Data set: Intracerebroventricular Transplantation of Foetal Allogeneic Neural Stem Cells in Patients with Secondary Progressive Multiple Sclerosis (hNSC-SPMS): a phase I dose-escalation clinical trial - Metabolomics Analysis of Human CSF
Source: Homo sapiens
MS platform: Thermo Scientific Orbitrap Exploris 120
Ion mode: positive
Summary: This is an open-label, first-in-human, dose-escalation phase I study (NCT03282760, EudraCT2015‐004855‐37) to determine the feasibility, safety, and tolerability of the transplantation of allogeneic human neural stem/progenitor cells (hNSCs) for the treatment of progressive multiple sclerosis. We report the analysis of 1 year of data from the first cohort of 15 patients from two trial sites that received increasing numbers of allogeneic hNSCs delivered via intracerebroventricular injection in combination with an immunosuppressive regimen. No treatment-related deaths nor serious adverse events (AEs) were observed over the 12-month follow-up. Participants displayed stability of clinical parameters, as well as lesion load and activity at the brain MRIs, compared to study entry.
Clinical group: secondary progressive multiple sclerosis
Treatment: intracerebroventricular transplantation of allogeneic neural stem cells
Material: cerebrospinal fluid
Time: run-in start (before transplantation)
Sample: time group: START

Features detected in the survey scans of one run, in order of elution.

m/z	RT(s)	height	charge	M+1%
740.9003	161	7.9e4	2	72
656.1047	161	7.8e4	-	-
743.3771	161	7.4e4	2	88
816.0546	161	6.1e4	-	-
361.2222	161	5.9e4	-	-
830.0686	161	5.5e4	-	-
852.5619	161	5.4e4	-	-
746.6066	161	5.3e4	-	-
763.0841	161	2.0e5	1	73
392.3136	161	2.0e5	1	24
772.5856	161	1.2e5	-	-
795.6085	161	9.9e4	-	-
770.6052	161	6.7e4	1	38
756.5523	161	6.3e4	-	-
731.6073	161	5.9e4	-	-
789.5601	161	5.4e4	-	-
114.0735	161	8.9e5	-	-
341.2663	161	4.4e5	-	-
171.9430	161	3.9e5	-	-
135.0030	161	3.8e5	-	-
173.9412	161	1.9e5	-	-
427.2458	161	1.5e5	-	-
561.1112	161	1.4e5	-	-
338.1267	161	1.3e5	-	-
773.0744	161	1.2e5	-	-
314.1129	161	9.9e4	-	-
732.5542	161	9.5e4	1	51
228.1958	161	9.0e4	-	-
213.1418	161	8.0e4	-	-
744.5910	161	6.8e4	-	-
323.0770	161	6.2e4	-	-
397.2926	161	6.2e4	-	-
282.0508	161	6.1e4	-	-
336.1299	162	8.1e5	-	-
313.1138	162	6.6e5	-	-
281.0511	162	4.1e5	-	-
322.0777	162	3.4e5	-	-
316.0920	162	2.1e5	-	-
300.0610	162	1.8e5	-	-
797.5891	162	1.4e5	-	-
337.1289	162	1.3e5	-	-
264.0903	162	1.0e5	-	-
796.6217	162	9.6e4	-	-
338.1091	162	6.8e4	-	-
335.0957	162	5.8e4	-	-
794.5673	162	6.4e5	2	72
781.0536	162	3.9e5	-	-
782.0609	162	3.5e5	-	-
796.0767	162	3.5e5	2	61
769.5605	162	2.0e5	2	99
809.0847	162	1.7e5	1	43
819.5743	162	1.4e5	-	-
813.6210	162	1.4e5	-	-
822.0915	162	7.4e4	-	-
829.5665	162	6.7e4	-	-
443.3346	162	5.3e4	-	-
798.5697	162	5.2e4	2	88
575.1266	162	8.7e5	1	39
852.2304	162	7.6e5	1	85
570.1713	162	5.7e5	1	41
858.1858	162	5.5e5	-	-
817.1927	162	2.0e5	-	-
521.1185	162	1.8e5	-	-
819.1913	162	1.2e5	-	-
862.1807	162	6.5e4	-	-
718.8863	162	6.3e4	2	83
376.3187	163	6.4e5	1	19
336.3262	163	6.1e5	-	-
635.1301	163	5.4e5	-	-
505.0872	163	2.1e5	1	50
523.0976	163	6.6e4	-	-
696.8735	163	6.5e4	2	102
425.1096	163	5.2e5	1	25
403.1276	163	1.9e5	-	-
818.1934	163	1.7e5	-	-
372.2874	163	9.0e4	-	-
420.1540	163	8.8e4	-	-
380.3371	163	2.3e5	-	-
763.0840	163	2.3e5	1	68
655.1044	163	1.6e5	1	55
690.1413	163	1.2e5	-	-
695.0965	163	8.9e4	-	-
399.3082	163	8.3e4	-	-
674.8600	163	7.5e4	-	-
820.1915	163	6.6e4	-	-
798.5960	163	6.4e4	-	-
385.2926	164	8.9e5	1	25
263.2370	164	3.1e5	1	24
840.1580	164	1.8e5	1	80
355.2820	164	1.3e5	1	21
245.2264	164	6.6e4	-	-
304.3000	164	6.3e4	-	-
677.3379	164	5.7e4	-	-
112.0181	164	5.5e4	-	-
845.1135	164	3.0e5	1	71
174.1277	164	1.6e5	-	-
387.3106	164	8.0e4	-	-
87.0918	164	2.7e5	-	-
101.0711	164	2.0e5	-	-
871.1812	164	1.9e5	-	-
319.2843	164	1.3e5	-	-
621.0776	164	1.2e5	1	55
158.0964	164	1.1e5	-	-
616.1226	164	8.2e4	-	-
165.1135	164	5.7e4	-	-
617.1225	164	5.5e4	-	-
82.0526	164	5.4e4	-	-
119.0857	164	5.3e4	-	-
860.1831	165	3.0e5	1	65
170.0964	165	1.1e5	-	-
125.0711	165	8.4e4	-	-
100.0759	165	7.8e4	-	-
299.2581	165	7.3e4	-	-
326.3054	165	1.0e5	-	-
141.1023	165	8.4e4	-	-
472.9021	165	6.2e4	-	-
776.2324	165	5.6e4	-	-
247.1666	165	2.8e5	-	-
878.2852	165	2.2e5	-	-
348.2874	165	1.7e5	-	-
799.1625	165	5.2e4	-	-
785.1465	166	1.9e5	1	58
872.1820	166	1.4e5	-	-
658.5103	166	1.2e5	1	42
105.9537	166	6.9e5	-	-
297.2400	166	3.4e5	1	20
876.2674	166	2.1e5	1	88
880.2838	166	1.7e5	-	-
780.1908	166	1.6e5	1	70
663.4660	166	1.5e5	-	-
873.1798	166	1.3e5	1	53
801.1612	166	5.6e4	-	-
149.9975	166	5.6e4	-	-
829.5663	166	5.2e4	-	-
819.2127	166	1.4e5	1	47
862.2029	166	1.2e5	-	-
630.1926	166	6.0e4	-	-
80.0495	166	5.9e5	-	-
614.4841	166	2.2e5	1	27
702.2140	167	7.2e5	1	59
879.2853	167	2.0e5	-	-
427.2457	167	9.9e4	-	-
881.2833	167	7.4e4	1	68
840.1814	167	5.7e4	-	-
716.2297	167	4.2e5	1	64
709.1671	167	3.9e5	-	-
570.4580	167	3.2e5	1	33
667.1769	167	1.1e5	1	48
308.0257	167	8.5e4	-	-
447.1847	167	8.3e4	-	-
471.3297	167	8.0e4	-	-
944.5574	167	5.7e4	-	-
721.1852	167	4.4e5	1	58
426.2181	167	3.6e5	-	-
877.1889	167	3.1e5	1	88
312.3261	167	2.1e5	1	19
576.4167	167	2.0e5	-	-
593.1581	167	1.6e5	1	56
427.3031	167	1.5e5	-	-
635.1484	167	1.1e5	1	36
565.0823	167	8.4e4	-	-
629.0982	167	7.9e4	-	-
923.1944	167	6.3e4	1	84
773.5894	167	5.7e4	-	-
540.1242	167	5.2e5	1	41
523.0974	167	3.1e5	1	32
469.3137	167	2.6e5	-	-
697.0762	167	6.3e4	-	-
613.0670	167	5.9e4	-	-
75.0998	167	5.4e4	-	-
261.1308	168	9.6e4	-	-
383.2768	168	5.5e4	-	-
743.5789	168	5.2e4	-	-
113.0711	168	8.5e5	-	-
114.0735	168	7.0e5	1	7
362.9264	168	6.2e5	1	10
124.0871	168	5.6e5	-	-
135.0029	168	5.0e5	-	-
850.5551	168	5.0e5	1	41
294.9390	168	4.7e5	-	-
430.9139	168	4.4e5	-	-
876.5705	168	3.8e5	1	58
788.5571	168	2.9e5	1	47
171.9430	168	2.7e5	-	-
830.5677	168	2.5e5	1	52
619.4396	168	2.5e5	1	44
916.5267	168	2.1e5	1	71
87.0917	168	2.0e5	-	-
73.0465	168	1.8e5	-	-
818.5684	168	1.1e5	-	-
768.5530	168	1.0e5	-	-
813.6847	168	8.5e4	-	-
503.1620	168	7.1e4	-	-
132.9873	168	6.5e4	-	-
779.6039	168	6.0e4	-	-
840.5883	168	6.0e4	-	-
753.5886	168	5.5e4	-	-
486.1467	168	8.5e5	1	30
429.0888	168	5.5e5	1	28
575.4133	168	5.5e5	-	-
